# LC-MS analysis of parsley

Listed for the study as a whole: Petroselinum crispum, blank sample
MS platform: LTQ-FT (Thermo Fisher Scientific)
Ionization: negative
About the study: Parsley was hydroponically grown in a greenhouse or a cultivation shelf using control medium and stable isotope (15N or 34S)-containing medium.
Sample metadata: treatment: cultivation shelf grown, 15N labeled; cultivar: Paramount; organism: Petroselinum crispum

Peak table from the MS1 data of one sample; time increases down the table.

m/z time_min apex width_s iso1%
371.1710 47.29 6.3e4 16 19
547.1130 47.29 4.2e4 20 30
549.1827 47.29 3.6e4 18 34
1003.4617 47.29 2.9e4 32 -
551.2711 47.29 2.8e4 15 -
821.2509 47.32 5.8e4 11 38
721.1254 47.32 4.1e4 19 24
929.4243 47.35 8.5e4 28 46
995.2469 47.35 4.2e4 15 65
735.3080 47.35 2.1e4 13 37
861.3767 47.38 4.1e4 11 36
565.1201 47.38 2.9e4 13 -
909.2100 47.38 2.7e4 13 50
877.3138 47.38 2.2e4 9 -
1025.2574 47.38 2.2e4 15 49
756.1723 47.38 2.2e4 9 69
853.3718 47.41 8.8e4 21 42
445.2080 47.41 3.5e4 15 24
1113.3778 47.44 5.0e4 11 48
519.2087 47.44 4.8e4 15 -
523.1823 47.44 4.7e4 15 33
669.2401 47.47 5.2e4 17 38
559.1669 47.47 4.5e4 11 20
679.2545 47.47 3.7e4 15 37
831.2937 47.47 3.4e4 11 -
1095.3585 47.47 2.5e4 20 55
421.2079 47.47 2.2e4 9 -
680.2737 47.50 6.1e4 14 -
889.4307 47.50 5.3e4 10 -
927.4088 47.50 5.0e4 18 39
905.3436 47.50 3.7e4 10 -
1061.3738 47.50 3.2e4 12 43
1203.4367 47.50 3.1e4 8 -
465.1979 47.50 3.0e4 24 -
865.6972 47.50 2.8e4 16 -
881.3678 47.50 2.0e4 15 -
883.3828 47.54 1.1e5 20 -
601.2355 47.54 6.4e4 15 29
679.1515 47.54 4.6e4 15 32
887.4143 47.54 3.3e4 18 -
1137.4629 47.54 2.6e4 13 -
919.3235 47.57 7.9e4 14 37
933.4205 47.57 3.7e4 11 53
1013.4093 47.57 3.5e4 11 -
1148.4997 47.57 3.1e4 11 -
1147.3745 47.57 2.5e4 11 66
1331.4201 47.61 9.1e4 14 58
1213.2919 47.61 6.7e4 16 50
993.4778 47.61 6.3e4 11 45
671.2769 47.61 4.1e4 16 -
1243.3037 47.61 3.4e4 15 75
1190.7726 47.61 3.4e4 9 -
1073.3754 47.61 3.1e4 12 -
1149.5955 47.61 2.7e4 9 -
575.1986 47.61 2.7e4 18 -
877.3497 47.61 2.6e4 11 -
989.5547 47.61 2.4e4 13 -
467.2209 47.61 2.1e4 11 -
649.2914 47.61 2.1e4 21 -
815.3557 47.65 5.8e4 12 -
1117.3169 47.65 5.6e4 14 -
884.3859 47.65 5.1e4 20 -
681.3701 47.65 5.1e4 14 32
841.4089 47.65 4.9e4 16 -
1175.4054 47.65 4.2e4 14 -
939.3726 47.65 3.9e4 14 -
615.1930 47.65 3.5e4 17 -
1195.3409 47.65 3.2e4 7 -
911.4148 47.65 3.0e4 16 -
777.2244 47.69 1.0e5 12 30
1255.3038 47.69 4.6e4 19 -
931.7172 47.69 2.7e4 14 -
997.2829 47.74 7.4e4 14 54
1101.2510 47.74 6.2e4 19 -
1067.3189 47.74 3.6e4 12 -
1069.3423 47.74 3.5e4 14 -
502.5176 47.74 2.9e4 33 -
1093.3430 47.74 2.6e4 14 -
559.8925 47.74 2.6e4 103 -
1121.3011 47.78 7.5e4 12 75
1348.9417 47.78 4.6e4 52 -
649.1051 47.78 4.0e4 17 -
394.8311 47.78 2.6e4 19 -
425.2020 47.78 2.4e4 38 -
1301.7981 47.82 6.2e4 45 -
552.7590 47.82 5.5e4 33 -
345.4773 47.82 3.7e4 40 -
502.5087 47.82 3.7e4 28 -
368.5082 47.82 3.6e4 33 -
1300.6214 47.82 3.1e4 31 -
1059.3587 47.82 3.0e4 20 -
325.1551 47.82 3.0e4 33 -
565.6088 47.82 2.1e4 17 -
276.3834 47.82 2.1e4 45 -
614.1595 47.85 6.9e4 8 -
552.7451 47.85 6.1e4 15 -
1299.9614 47.85 4.0e4 26 -
502.4983 47.85 3.5e4 17 -
368.4999 47.85 3.3e4 22 -
517.4741 47.85 3.1e4 44 -
449.3822 47.85 2.7e4 43 -
745.5523 47.85 2.6e4 96 -
844.0930 47.85 2.6e4 47 -
974.6669 47.85 2.5e4 35 -
450.7885 47.85 2.5e4 31 -
963.5444 47.85 2.3e4 46 -
517.7220 47.89 1.1e5 96 -
962.2576 47.89 1.1e5 90 -
967.4258 47.89 1.0e5 60 -
516.9791 47.89 1.0e5 96 -
959.6945 47.89 8.7e4 98 -
649.1189 47.89 8.4e4 29 55
673.2281 47.89 7.2e4 94 -
1301.2110 47.89 6.1e4 19 -
1108.2705 47.89 4.8e4 12 -
1105.4948 47.89 4.6e4 28 -
1343.9094 47.89 4.6e4 56 -
789.6452 47.89 4.4e4 40 -
562.5151 47.89 4.1e4 45 -
1299.3706 47.89 3.8e4 14 93
480.8163 47.89 3.7e4 43 -
921.2544 47.89 3.4e4 33 -
480.1755 47.89 3.4e4 43 -
520.3393 47.89 3.4e4 52 61
840.1558 47.89 3.2e4 56 -
749.4293 47.89 3.1e4 51 -
1299.7028 47.89 3.0e4 21 -
448.2637 47.89 2.9e4 48 -
345.4716 47.89 2.2e4 15 -
614.7422 47.92 1.2e5 96 -
612.6514 47.92 1.1e5 96 -
1124.1283 47.92 1.0e5 50 -
748.6507 47.92 9.5e4 48 -
481.1375 47.92 8.8e4 62 -
1122.3771 47.92 8.6e4 50 -
614.1505 47.92 8.1e4 10 -
1127.6476 47.92 7.8e4 36 -
976.7239 47.92 6.8e4 40 -
610.5750 47.92 6.7e4 98 -
1125.8851 47.92 6.5e4 33 -
839.1773 47.92 5.9e4 62 -
615.7935 47.92 5.8e4 52 -
564.7197 47.92 5.2e4 40 -
482.4264 47.92 4.5e4 25 -
519.5887 47.92 4.5e4 50 72
516.2379 47.92 4.1e4 50 -
1043.3264 47.92 3.4e4 30 -
977.2229 47.92 3.2e4 30 -
516.7317 47.92 3.2e4 45 -
1118.8907 47.92 3.2e4 38 -
448.5431 47.92 2.6e4 96 -
519.2142 47.96 1.1e5 96 34
1120.6314 47.96 1.0e5 47 -
561.2006 47.96 9.5e4 92 -
747.0984 47.96 9.1e4 58 -
560.3278 47.96 9.1e4 96 -
614.1748 47.96 7.4e4 24 -
675.7536 47.96 7.2e4 92 -
690.9451 47.96 7.0e4 21 -
518.4670 47.96 6.8e4 94 -
563.8354 47.96 6.4e4 96 -
846.0758 47.96 6.3e4 54 -
1354.0129 47.96 6.3e4 45 -
1299.3509 47.96 6.0e4 21 59
518.8404 47.96 5.9e4 96 -
483.7219 47.96 5.5e4 52 -
483.0729 47.96 5.5e4 96 -
482.1035 47.96 5.3e4 52 -
674.4884 47.96 5.0e4 45 -
751.7757 47.96 4.7e4 36 -
518.0943 47.96 4.7e4 56 -
450.5064 47.96 4.3e4 54 -
559.4572 47.96 4.3e4 52 -
561.6381 47.96 4.1e4 94 -
451.0707 47.96 3.8e4 36 -
481.7810 47.96 3.8e4 98 -
480.4960 47.96 3.6e4 98 -
1129.4150 47.96 3.6e4 47 -
519.9637 47.96 3.6e4 43 -
449.9438 47.96 3.2e4 45 -
558.5891 47.96 3.1e4 17 -
563.1406 47.96 3.0e4 8 -
522.2254 47.96 2.9e4 45 -
975.1832 47.96 2.8e4 33 64
670.7209 47.96 2.7e4 52 -
650.1200 47.96 2.6e4 25 -
1300.3911 47.96 2.3e4 12 -
747.8744 47.96 2.1e4 39 -
562.0761 47.99 9.9e4 96 -
677.0234 47.99 9.5e4 96 -
847.0698 47.99 6.3e4 98 -
613.6950 47.99 6.0e4 60 -
845.0831 47.99 5.7e4 58 -
1381.8575 47.99 5.7e4 38 -
479.8557 47.99 5.4e4 52 -
671.9725 47.99 4.8e4 96 -
520.7151 47.99 4.7e4 90 -
552.7675 47.99 4.7e4 14 -
841.1366 47.99 4.0e4 54 -
517.3501 47.99 3.8e4 52 -
